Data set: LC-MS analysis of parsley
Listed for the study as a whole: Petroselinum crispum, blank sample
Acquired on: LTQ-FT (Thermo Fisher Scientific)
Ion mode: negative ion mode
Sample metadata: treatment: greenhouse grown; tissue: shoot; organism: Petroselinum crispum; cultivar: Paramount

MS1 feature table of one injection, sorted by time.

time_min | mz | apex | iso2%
11.40 | 480.438 | 2.2e4 | -
11.40 | 762.649 | 2.0e4 | -
11.44 | 526.205 | 3.8e4 | -
11.44 | 720.684 | 3.2e4 | -
11.44 | 736.676 | 2.8e4 | -
11.44 | 846.081 | 1.8e4 | -
11.48 | 650.011 | 3.9e4 | -
11.48 | 552.763 | 3.3e4 | -
11.48 | 613.901 | 2.9e4 | -
11.48 | 516.976 | 2.7e4 | -
11.48 | 690.635 | 2.6e4 | -
11.48 | 1046.501 | 2.6e4 | -
11.48 | 1104.997 | 2.4e4 | -
11.48 | 838.618 | 2.4e4 | -
11.48 | 675.757 | 2.1e4 | -
11.52 | 454.776 | 9.2e4 | -
11.52 | 624.696 | 8.8e4 | -
11.52 | 874.582 | 8.7e4 | 99
11.52 | 960.541 | 8.3e4 | -
11.52 | 540.735 | 8.3e4 | -
11.52 | 958.544 | 6.4e4 | -
11.52 | 370.815 | 6.0e4 | -
11.52 | 212.921 | 5.0e4 | -
11.52 | 286.854 | 4.9e4 | -
11.52 | 1044.503 | 4.5e4 | -
11.52 | 456.774 | 4.5e4 | -
11.52 | 581.591 | 4.0e4 | -
11.52 | 878.578 | 3.9e4 | -
11.52 | 964.836 | 3.8e4 | -
11.52 | 794.616 | 3.4e4 | -
11.52 | 614.668 | 3.4e4 | -
11.52 | 1042.504 | 3.4e4 | -
11.52 | 526.201 | 3.3e4 | -
11.52 | 710.655 | 3.2e4 | -
11.52 | 967.432 | 3.1e4 | -
11.52 | 962.538 | 2.9e4 | -
11.52 | 959.686 | 2.9e4 | -
11.52 | 542.733 | 2.9e4 | -
11.52 | 372.812 | 2.8e4 | -
11.52 | 644.868 | 2.4e4 | -
11.52 | 626.694 | 2.2e4 | -
11.52 | 868.549 | 2.2e4 | -
11.52 | 850.007 | 1.9e4 | -
11.52 | 712.674 | 1.8e4 | -
11.56 | 843.105 | 4.6e4 | -
11.56 | 612.670 | 3.5e4 | -
11.56 | 614.746 | 3.4e4 | -
11.56 | 225.062 | 3.3e4 | -
11.56 | 392.984 | 3.3e4 | -
11.56 | 517.721 | 3.0e4 | -
11.56 | 1381.231 | 2.9e4 | -
11.56 | 560.907 | 2.8e4 | -
11.56 | 562.077 | 2.5e4 | -
11.56 | 561.200 | 2.5e4 | -
11.56 | 309.023 | 2.4e4 | -
11.56 | 519.216 | 2.4e4 | -
11.56 | 560.325 | 2.4e4 | -
11.56 | 677.029 | 2.3e4 | -
11.56 | 748.650 | 2.2e4 | -
11.56 | 481.137 | 2.1e4 | -
11.56 | 476.946 | 2.1e4 | -
11.56 | 847.078 | 1.9e4 | -
11.56 | 518.841 | 1.8e4 | -
11.56 | 839.170 | 1.8e4 | -
11.59 | 750.212 | 3.4e4 | -
11.59 | 552.511 | 2.4e4 | -
11.59 | 563.840 | 2.0e4 | -
11.63 | 581.601 | 4.1e4 | -
11.63 | 526.214 | 3.6e4 | -
11.66 | 284.099 | 4.1e4 | -
11.70 | 480.441 | 1.9e4 | -
11.74 | 325.125 | 5.5e4 | -
11.74 | 316.056 | 1.8e4 | -
11.78 | 377.086 | 7.1e4 | -
11.78 | 329.087 | 5.7e4 | -
11.78 | 561.111 | 2.0e4 | -
11.78 | 474.146 | 1.9e4 | -
11.81 | 145.062 | 5.8e4 | -
11.84 | 474.197 | 2.9e4 | -
11.84 | 284.138 | 2.8e4 | -
11.84 | 643.399 | 2.7e4 | -
11.84 | 328.128 | 2.5e4 | -
11.84 | 578.256 | 2.2e4 | -
11.84 | 577.297 | 2.1e4 | -
11.84 | 670.244 | 2.0e4 | -
11.84 | 736.655 | 1.8e4 | -
11.88 | 626.254 | 4.3e4 | 33
11.88 | 736.346 | 4.3e4 | -
11.88 | 341.109 | 2.8e4 | -
11.88 | 533.307 | 2.4e4 | -
11.88 | 381.199 | 1.8e4 | -
11.91 | 415.157 | 4.6e4 | -
11.91 | 581.567 | 2.7e4 | -
11.91 | 636.283 | 2.5e4 | -
11.91 | 526.178 | 2.1e4 | -
11.95 | 379.083 | 2.3e4 | -
11.95 | 395.215 | 2.1e4 | -
11.99 | 385.147 | 1.7e4 | -
12.02 | 416.141 | 3.1e4 | -
12.02 | 165.040 | 1.8e4 | -
12.05 | 488.162 | 9.3e4 | -
12.05 | 325.125 | 6.1e4 | -
12.05 | 403.149 | 6.0e4 | -
12.05 | 237.062 | 4.1e4 | -
12.05 | 386.130 | 3.7e4 | -
12.05 | 439.086 | 2.4e4 | -
12.05 | 396.199 | 2.2e4 | -
12.05 | 345.104 | 2.0e4 | -
12.05 | 745.263 | 1.9e4 | -
12.05 | 535.151 | 1.9e4 | -
12.05 | 650.016 | 1.8e4 | -
12.08 | 650.214 | 8.0e4 | 7
12.08 | 146.046 | 6.1e4 | -
12.08 | 195.051 | 6.1e4 | -
12.08 | 195.051 | 6.0e4 | -
12.08 | 417.125 | 4.3e4 | -
12.08 | 355.088 | 3.4e4 | -
12.08 | 331.055 | 2.5e4 | -
12.08 | 375.114 | 2.3e4 | -
12.08 | 395.096 | 2.1e4 | -
12.08 | 650.035 | 2.1e4 | -
12.08 | 649.230 | 1.9e4 | -
12.08 | 601.138 | 1.8e4 | -
12.12 | 215.032 | 3.5e4 | -
12.12 | 215.033 | 3.4e4 | -
12.12 | 277.033 | 2.1e4 | -
12.16 | 225.062 | 7.2e4 | -
12.16 | 146.046 | 4.1e4 | -
12.16 | 405.125 | 2.7e4 | -
12.19 | 328.125 | 7.4e4 | -
12.23 | 225.061 | 6.5e4 | -
12.23 | 237.061 | 3.4e4 | -
12.26 | 217.049 | 4.3e4 | -
12.26 | 217.048 | 4.2e4 | -
12.26 | 399.127 | 2.2e4 | -
12.36 | 409.156 | 4.3e4 | -
12.36 | 872.264 | 2.1e4 | -
12.36 | 528.133 | 2.0e4 | -
12.39 | 279.049 | 2.3e4 | -
12.39 | 239.076 | 2.2e4 | -
12.42 | 441.101 | 5.3e4 | -
12.42 | 239.077 | 3.9e4 | -
12.42 | 489.194 | 3.5e4 | -
12.42 | 537.167 | 2.6e4 | -
12.42 | 1032.300 | 2.2e4 | -
12.42 | 785.231 | 1.8e4 | -
12.45 | 733.261 | 8.9e4 | -
12.45 | 387.114 | 7.2e4 | 8
12.45 | 519.179 | 6.7e4 | -
12.45 | 419.140 | 5.7e4 | -
12.45 | 379.101 | 4.5e4 | -
12.45 | 687.255 | 3.9e4 | -
12.45 | 207.051 | 3.8e4 | -
12.45 | 685.240 | 2.1e4 | -
12.45 | 633.128 | 2.1e4 | -
12.45 | 993.362 | 1.9e4 | -
12.45 | 650.001 | 1.9e4 | -
12.49 | 649.230 | 8.9e4 | -
12.49 | 847.292 | 7.9e4 | -
12.49 | 237.062 | 7.6e4 | -
12.49 | 731.245 | 6.9e4 | -
12.49 | 347.120 | 5.7e4 | -
12.49 | 945.270 | 5.0e4 | -
12.49 | 581.596 | 3.1e4 | -
12.49 | 845.277 | 2.9e4 | -
12.49 | 859.256 | 2.6e4 | -
12.49 | 593.157 | 2.3e4 | -
12.49 | 526.197 | 2.0e4 | -
12.49 | 417.125 | 1.9e4 | -
12.49 | 569.193 | 1.9e4 | -
12.49 | 583.209 | 1.8e4 | -
12.49 | 377.086 | 1.8e4 | -
12.52 | 1023.347 | 6.4e4 | -
12.52 | 883.269 | 6.0e4 | 25
12.52 | 699.219 | 5.7e4 | -
12.52 | 743.246 | 4.0e4 | -
12.52 | 526.204 | 3.6e4 | -
12.52 | 697.204 | 3.5e4 | -
12.52 | 650.015 | 3.5e4 | -
12.52 | 345.104 | 3.2e4 | -
12.52 | 341.109 | 3.0e4 | -
12.52 | 526.220 | 2.7e4 | -
12.52 | 480.448 | 2.7e4 | -
12.52 | 736.681 | 2.5e4 | -
12.52 | 881.254 | 2.5e4 | -
12.52 | 1381.251 | 2.4e4 | -
12.52 | 581.609 | 2.4e4 | -
12.52 | 747.095 | 2.3e4 | -
12.52 | 690.641 | 2.2e4 | -
12.52 | 552.516 | 2.1e4 | -
12.52 | 610.571 | 2.0e4 | -
12.52 | 1105.005 | 2.0e4 | -
12.52 | 179.056 | 1.9e4 | -
12.52 | 850.012 | 1.8e4 | -
12.52 | 483.076 | 1.7e4 | -
12.56 | 1215.388 | 6.6e4 | -
12.56 | 1105.307 | 6.0e4 | 20
12.56 | 1245.399 | 6.0e4 | 21
12.56 | 637.195 | 4.2e4 | -
12.56 | 581.590 | 4.1e4 | -
12.56 | 1414.459 | 3.9e4 | -
12.56 | 207.051 | 3.8e4 | -
12.56 | 1154.382 | 2.4e4 | -
12.56 | 1381.228 | 2.3e4 | -
12.56 | 727.214 | 2.2e4 | -
12.56 | 695.188 | 1.8e4 | -
12.59 | 1173.379 | 9.5e4 | -
12.59 | 1171.279 | 7.5e4 | 19
12.59 | 1013.341 | 2.8e4 | -
12.59 | 1085.363 | 2.5e4 | -
12.59 | 526.191 | 2.3e4 | -
12.59 | 943.254 | 2.3e4 | -
12.59 | 1274.331 | 1.9e4 | -
12.62 | 639.199 | 6.8e4 | -
12.62 | 770.160 | 5.5e4 | -
12.62 | 1021.332 | 4.9e4 | -
12.62 | 1011.242 | 3.7e4 | -
12.62 | 581.571 | 3.0e4 | -
12.62 | 1009.225 | 3.0e4 | -
12.62 | 1011.326 | 2.6e4 | -
12.62 | 649.990 | 2.5e4 | -
12.62 | 480.430 | 2.2e4 | -
12.62 | 613.881 | 2.1e4 | -
12.62 | 812.171 | 2.1e4 | -
12.62 | 842.182 | 2.0e4 | -
12.62 | 690.612 | 1.9e4 | -
12.65 | 748.236 | 8.6e4 | -
12.65 | 551.183 | 8.2e4 | -
12.65 | 880.279 | 4.4e4 | -
12.65 | 750.252 | 3.4e4 | -
12.65 | 517.164 | 3.3e4 | -
12.65 | 242.052 | 3.0e4 | -
12.65 | 720.241 | 2.9e4 | -
12.65 | 244.068 | 2.7e4 | -
12.69 | 479.162 | 7.6e4 | -
12.72 | 718.226 | 4.8e4 | -
12.75 | 507.072 | 2.3e4 | -
12.79 | 1250.418 | 8.4e4 | 16
12.79 | 521.173 | 3.5e4 | -
12.79 | 874.231 | 1.9e4 | -
12.83 | 811.236 | 4.1e4 | -
12.83 | 878.262 | 2.5e4 | -
12.87 | 519.157 | 4.2e4 | -
12.87 | 650.119 | 3.1e4 | -
12.87 | 346.099 | 3.1e4 | -
12.87 | 778.273 | 2.0e4 | -
12.87 | 771.241 | 1.7e4 | -
12.90 | 616.221 | 9.5e4 | -
12.90 | 609.189 | 8.5e4 | -
12.90 | 579.178 | 8.2e4 | -
12.90 | 505.057 | 7.7e4 | -
12.90 | 688.216 | 4.5e4 | -
12.90 | 859.280 | 4.3e4 | -
12.90 | 439.086 | 3.2e4 | -
12.90 | 781.187 | 2.1e4 | -
12.90 | 921.294 | 2.0e4 | -
12.90 | 1053.337 | 1.9e4 | -
12.90 | 992.237 | 1.9e4 | -
12.90 | 274.105 | 1.8e4 | -
12.90 | 1153.355 | 1.8e4 | -
12.90 | 581.596 | 1.7e4 | -
12.90 | 667.195 | 1.7e4 | -
12.94 | 781.203 | 6.1e4 | -
12.94 | 1061.319 | 5.2e4 | -
12.94 | 535.152 | 5.0e4 | -
12.94 | 958.337 | 4.5e4 | -
12.94 | 1373.424 | 3.5e4 | -
12.94 | 1123.319 | 2.5e4 | -
12.94 | 951.304 | 2.5e4 | -
12.94 | 877.267 | 2.2e4 | -
12.94 | 347.074 | 1.8e4 | -
12.98 | 1161.381 | 3.2e4 | -
12.98 | 649.986 | 3.1e4 | -
12.98 | 672.200 | 2.3e4 | -
12.98 | 480.428 | 2.2e4 | -
12.98 | 404.096 | 2.0e4 | -
13.01 | 581.574 | 3.0e4 | -
13.01 | 690.610 | 2.1e4 | -
13.01 | 1014.315 | 1.8e4 | -
13.04 | 581.582 | 2.8e4 | -
13.04 | 526.195 | 2.8e4 | -
13.07 | 404.111 | 2.3e4 | -
13.07 | 343.113 | 2.2e4 | -
13.07 | 404.092 | 1.8e4 | -
13.10 | 729.210 | 8.4e4 | -
13.10 | 729.201 | 3.2e4 | -
13.14 | 377.086 | 4.8e4 | 35
13.14 | 727.215 | 3.7e4 | -
13.14 | 526.179 | 2.8e4 | -
13.14 | 613.870 | 2.0e4 | -
13.14 | 552.488 | 1.8e4 | -
13.17 | 729.254 | 2.9e4 | -
13.17 | 526.171 | 2.8e4 | -
13.17 | 736.637 | 2.0e4 | -
13.17 | 1104.933 | 2.0e4 | -
13.17 | 480.418 | 1.8e4 | -
13.21 | 581.558 | 3.0e4 | -
13.21 | 649.973 | 2.9e4 | -
13.21 | 729.191 | 2.3e4 | -
13.21 | 1413.466 | 2.0e4 | -
13.24 | 1381.176 | 2.1e4 | -
13.24 | 1071.303 | 1.9e4 | -
13.28 | 207.051 | 4.4e4 | -
13.28 | 533.137 | 2.5e4 | -
13.31 | 1233.400 | 7.9e4 | 21
13.31 | 933.294 | 7.0e4 | -
13.31 | 903.266 | 5.5e4 | -
13.31 | 1074.326 | 4.9e4 | -
13.31 | 1245.385 | 4.1e4 | -
13.31 | 732.209 | 3.3e4 | -
13.31 | 491.126 | 2.0e4 | -
13.31 | 813.192 | 1.8e4 | -
13.31 | 773.221 | 1.7e4 | -
13.35 | 908.272 | 7.1e4 | -
13.35 | 591.178 | 5.4e4 | -
13.35 | 207.051 | 3.5e4 | -
13.35 | 845.278 | 3.2e4 | -
13.35 | 439.086 | 3.2e4 | -
13.35 | 1123.315 | 3.2e4 | -
13.35 | 613.882 | 2.3e4 | -
13.35 | 480.433 | 2.0e4 | -
13.35 | 579.178 | 2.0e4 | -
13.35 | 1104.959 | 1.9e4 | -
13.35 | 552.494 | 1.9e4 | -
13.35 | 833.242 | 1.8e4 | -
13.38 | 711.220 | 6.8e4 | -
13.38 | 781.204 | 6.0e4 | -
13.38 | 781.188 | 5.3e4 | -
13.41 | 503.162 | 5.1e4 | -
13.41 | 1053.335 | 4.6e4 | -
13.41 | 1155.352 | 2.0e4 | -
13.41 | 893.301 | 2.0e4 | -
13.41 | 984.293 | 2.0e4 | -
13.41 | 943.256 | 1.9e4 | -
13.44 | 531.157 | 6.0e4 | -
13.44 | 439.077 | 5.3e4 | -
13.44 | 1379.457 | 5.0e4 | 25
13.44 | 1267.360 | 3.4e4 | -
13.44 | 533.185 | 2.8e4 | -
13.44 | 480.450 | 2.5e4 | -
13.44 | 713.235 | 2.4e4 | -
13.47 | 581.594 | 4.6e4 | -
13.47 | 925.243 | 4.6e4 | -
13.47 | 526.200 | 4.4e4 | -
13.47 | 650.013 | 4.3e4 | -
13.47 | 613.901 | 3.5e4 | -
13.47 | 552.513 | 2.6e4 | -
13.47 | 601.129 | 2.6e4 | -
13.47 | 1285.367 | 2.1e4 | -
13.47 | 442.010 | 2.1e4 | -
13.47 | 533.183 | 1.7e4 | -
13.50 | 533.161 | 6.5e4 | -
13.50 | 526.194 | 5.1e4 | -
13.50 | 650.001 | 4.9e4 | -
13.50 | 1124.126 | 3.5e4 | -
13.50 | 675.755 | 2.8e4 | -
13.50 | 581.569 | 2.8e4 | -
13.50 | 480.444 | 2.7e4 | -
13.50 | 1125.885 | 2.6e4 | -
13.50 | 1007.329 | 2.0e4 | -
13.50 | 559.455 | 1.8e4 | -
13.53 | 843.105 | 6.8e4 | -
13.53 | 581.583 | 5.6e4 | -
13.53 | 964.835 | 5.5e4 | -
13.53 | 562.956 | 5.2e4 | -
13.53 | 614.745 | 5.2e4 | -
13.53 | 517.722 | 4.7e4 | -
13.53 | 962.256 | 4.6e4 | -
13.53 | 967.429 | 4.4e4 | -
13.53 | 516.978 | 4.1e4 | -
13.53 | 1120.627 | 4.0e4 | -
13.53 | 959.689 | 4.0e4 | -
13.53 | 519.215 | 4.0e4 | -
13.53 | 649.994 | 3.8e4 | -
13.53 | 677.026 | 3.8e4 | -
13.53 | 736.661 | 3.7e4 | -
13.53 | 561.200 | 3.6e4 | -
13.53 | 748.650 | 3.6e4 | -
13.53 | 613.888 | 3.6e4 | -
13.53 | 526.186 | 3.6e4 | -
13.53 | 562.077 | 3.6e4 | -
13.53 | 747.096 | 3.5e4 | -
13.53 | 560.327 | 3.5e4 | -
13.53 | 480.439 | 3.5e4 | -
13.53 | 1122.373 | 3.0e4 | -
13.53 | 610.573 | 2.9e4 | -
13.53 | 1127.648 | 2.8e4 | -
13.53 | 552.502 | 2.8e4 | -
13.53 | 847.074 | 2.8e4 | -
13.53 | 690.636 | 2.7e4 | -
13.53 | 563.838 | 2.6e4 | -
13.53 | 480.432 | 2.5e4 | -
13.53 | 483.724 | 2.5e4 | -
13.53 | 875.254 | 2.4e4 | -
13.53 | 839.173 | 2.4e4 | -
13.53 | 846.079 | 2.3e4 | -
13.53 | 674.489 | 2.3e4 | -
13.53 | 845.084 | 2.3e4 | -
13.53 | 673.227 | 2.2e4 | -
13.53 | 383.113 | 2.2e4 | -
